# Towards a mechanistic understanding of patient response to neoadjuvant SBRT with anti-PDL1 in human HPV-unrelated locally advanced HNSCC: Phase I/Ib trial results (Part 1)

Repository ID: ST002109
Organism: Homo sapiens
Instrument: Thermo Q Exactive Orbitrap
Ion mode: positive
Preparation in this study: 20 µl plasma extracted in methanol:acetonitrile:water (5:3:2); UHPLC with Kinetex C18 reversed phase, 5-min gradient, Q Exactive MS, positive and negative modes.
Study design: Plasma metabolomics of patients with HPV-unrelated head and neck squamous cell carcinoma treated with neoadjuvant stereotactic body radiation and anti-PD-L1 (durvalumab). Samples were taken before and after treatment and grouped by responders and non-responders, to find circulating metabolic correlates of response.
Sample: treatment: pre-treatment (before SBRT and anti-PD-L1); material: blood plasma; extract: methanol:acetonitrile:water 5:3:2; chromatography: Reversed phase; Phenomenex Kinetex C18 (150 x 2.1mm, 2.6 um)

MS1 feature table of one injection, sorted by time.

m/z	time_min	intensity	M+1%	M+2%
798.539	2.55	1.3e4	-	-
736.574	2.55	1.2e4	-	-
783.067	2.55	1.1e4	-	-
776.606	2.55	8.2e3	-	-
112.063	2.56	8.4e4	-	-
113.060	2.56	6.8e4	-	-
83.040	2.56	2.4e4	-	-
83.486	2.56	2.1e4	-	-
374.098	2.56	1.3e4	-	-
81.018	2.56	1.2e4	-	-
139.158	2.56	1.1e4	-	-
207.033	2.56	1.1e4	-	-
216.088	2.56	1.1e4	-	-
141.014	2.56	1.1e4	-	-
85.053	2.56	1.1e4	-	-
115.076	2.56	1.0e4	-	-
87.045	2.56	9.3e3	-	-
391.284	2.56	7.8e3	-	-
154.093	2.56	6.4e3	-	-
129.055	2.56	1.6e4	-	-
794.565	2.56	1.5e4	67	-
512.415	2.56	1.2e4	-	-
771.570	2.56	1.1e4	-	-
796.075	2.56	9.6e3	-	-
793.556	2.56	8.2e3	-	-
222.098	2.56	7.8e3	-	-
111.092	2.57	9.3e4	-	-
430.389	2.57	9.5e3	-	-
146.060	2.57	7.5e3	-	-
143.034	2.58	4.9e4	-	-
248.059	2.58	7.4e3	-	-
147.066	2.58	3.5e4	-	-
147.079	2.59	1.4e4	-	-
424.363	2.59	1.2e4	-	-
465.127	2.59	1.0e4	-	-
186.131	2.59	1.0e4	-	-
256.263	2.59	9.8e3	-	-
675.675	2.59	8.8e3	-	-
112.095	2.59	7.8e3	-	-
179.129	2.59	7.8e3	-	-
194.140	2.60	9.5e3	-	-
315.093	2.61	9.3e3	-	-
178.097	2.61	8.8e3	-	-
170.096	2.61	8.0e3	-	-
70.030	2.61	7.4e3	-	-
217.104	2.62	3.4e4	-	-
82.639	2.62	2.3e4	-	-
136.076	2.62	1.6e4	-	-
468.389	2.62	1.5e4	-	-
158.056	2.62	1.4e4	-	-
112.896	2.62	1.3e4	-	-
785.651	2.62	1.2e4	-	-
523.358	2.62	1.1e4	-	-
268.263	2.62	9.4e3	-	-
100.113	2.62	9.0e3	-	-
814.686	2.62	6.5e3	-	-
121.051	2.62	6.4e3	-	-
197.067	2.62	6.4e3	-	-
83.486	2.63	2.5e4	-	-
83.040	2.63	2.4e4	-	-
85.068	2.63	1.6e4	-	-
85.029	2.63	1.4e4	-	-
91.051	2.63	8.2e3	-	-
269.211	2.63	6.6e3	-	-
112.063	2.63	7.3e4	-	-
101.043	2.63	6.0e4	-	-
134.045	2.63	1.2e4	-	-
137.065	2.63	7.8e3	-	-
71.025	2.63	7.3e3	-	-
140.035	2.63	6.3e3	-	-
154.093	2.63	6.3e3	-	-
84.045	2.64	2.4e5	-	-
115.051	2.64	1.2e5	-	-
380.337	2.64	1.4e4	-	-
166.086	2.64	1.3e4	-	-
744.552	2.64	1.1e4	-	-
140.127	2.64	8.8e3	-	-
145.097	2.64	8.3e3	-	-
89.035	2.64	6.9e3	-	-
123.055	2.65	1.6e5	-	-
113.060	2.65	5.1e4	-	-
356.070	2.65	1.1e4	-	-
228.232	2.65	1.1e4	-	-
158.964	2.65	1.0e4	-	-
162.066	2.65	9.8e3	-	-
216.124	2.65	8.2e3	-	-
125.059	2.65	7.5e3	-	-
176.101	2.65	6.8e3	-	-
135.055	2.65	6.6e3	-	-
336.326	2.65	3.7e4	-	-
376.319	2.65	9.0e3	-	-
119.082	2.66	1.2e4	-	-
824.554	2.66	9.9e3	-	-
127.062	2.66	8.8e3	-	-
793.556	2.66	7.1e3	-	-
189.077	2.66	6.9e3	-	-
184.957	2.66	6.8e3	-	-
115.076	2.67	8.7e3	-	-
73.077	2.68	1.2e4	-	-
103.087	2.68	9.6e3	-	-
702.562	2.68	8.5e3	-	-
203.092	2.68	8.0e3	-	-
352.320	2.69	3.5e4	35	-
224.067	2.69	1.2e4	-	-
133.076	2.69	7.5e3	-	-
113.060	2.69	4.3e4	-	-
96.922	2.69	1.9e4	-	-
374.303	2.69	1.5e4	-	-
705.581	2.69	7.5e3	-	-
230.104	2.69	7.2e3	-	-
113.091	2.69	6.9e3	-	-
122.084	2.70	1.0e4	-	-
89.507	2.70	9.6e3	-	-
70.030	2.70	8.2e3	-	-
102.068	2.70	7.9e3	-	-
213.983	2.70	6.6e3	-	-
482.405	2.72	1.9e4	-	-
526.431	2.72	1.3e4	-	-
281.051	2.72	1.3e4	-	-
219.107	2.72	1.1e4	-	-
150.077	2.72	7.6e3	-	-
82.042	2.72	1.2e4	-	-
161.078	2.72	8.8e3	-	-
99.045	2.72	8.2e3	-	-
121.051	2.72	6.8e3	-	-
438.378	2.73	1.7e4	-	-
555.176	2.73	1.7e4	-	-
394.353	2.73	1.3e4	-	-
776.606	2.73	9.6e3	-	-
538.149	2.73	6.7e3	-	-
83.486	2.74	1.4e4	-	-
281.247	2.74	9.3e3	-	-
702.562	2.74	8.4e3	-	-
104.107	2.74	2.4e5	-	-
131.534	2.74	1.2e4	-	-
675.543	2.74	1.2e4	-	-
139.123	2.74	6.5e3	-	-
139.158	2.75	9.1e3	-	-
141.015	2.75	8.0e3	-	-
367.991	2.76	8.8e3	-	-
752.557	2.76	8.6e3	-	-
783.067	2.76	8.0e3	-	-
257.114	2.76	7.2e3	-	-
113.060	2.77	5.2e4	-	-
374.098	2.77	1.1e4	-	-
192.088	2.77	1.1e4	-	-
216.088	2.77	1.0e4	-	-
180.113	2.77	9.8e3	-	-
137.065	2.77	9.8e3	-	-
127.074	2.77	9.7e3	-	-
268.263	2.77	9.0e3	-	-
523.358	2.77	8.8e3	-	-
121.040	2.77	8.4e3	-	-
99.069	2.78	6.1e3	-	-
132.987	2.78	6.0e3	-	-
136.076	2.79	9.8e3	-	-
115.076	2.79	9.2e3	-	-
207.033	2.79	8.1e3	-	-
161.078	2.79	9.6e3	-	-
86.072	2.79	8.3e3	-	-
81.018	2.79	7.8e3	-	-
269.226	2.80	1.1e5	25	-
129.102	2.80	8.4e3	-	-
538.149	2.80	7.5e3	-	-
732.552	2.80	7.2e3	-	-
796.074	2.80	7.2e3	-	-
125.035	2.80	5.6e3	-	-
228.232	2.81	9.0e3	-	-
72.058	2.81	8.8e3	-	-
85.053	2.81	8.2e3	-	-
154.093	2.81	6.7e3	-	-
112.095	2.82	1.0e4	-	-
776.605	2.83	1.3e4	-	-
179.056	2.83	1.0e4	-	-
86.037	2.83	9.8e3	-	-
121.064	2.83	1.7e5	-	-
103.087	2.83	1.0e4	-	-
70.030	2.83	6.0e3	-	-
185.941	2.84	9.0e3	-	-
180.113	2.84	7.9e3	-	-
478.293	2.85	8.6e3	-	-
114.079	2.85	7.1e3	-	-
204.124	2.85	1.0e4	-	-
814.685	2.85	6.3e3	-	-
354.336	2.86	2.7e4	-	-
83.487	2.86	1.1e4	-	-
145.097	2.86	1.0e4	-	-
131.534	2.86	8.3e3	-	-
669.175	2.86	7.7e3	-	-
254.248	2.87	1.2e4	-	-
169.145	2.88	1.2e4	-	-
157.097	2.88	6.8e3	-	-
828.550	2.89	2.1e4	-	-
89.507	2.89	1.5e4	-	-
213.983	2.89	1.5e4	-	-
542.321	2.89	1.2e4	-	-
111.021	2.89	1.1e4	-	-
268.263	2.89	1.1e4	-	-
146.081	2.89	9.3e3	-	-
137.065	2.89	9.2e3	-	-
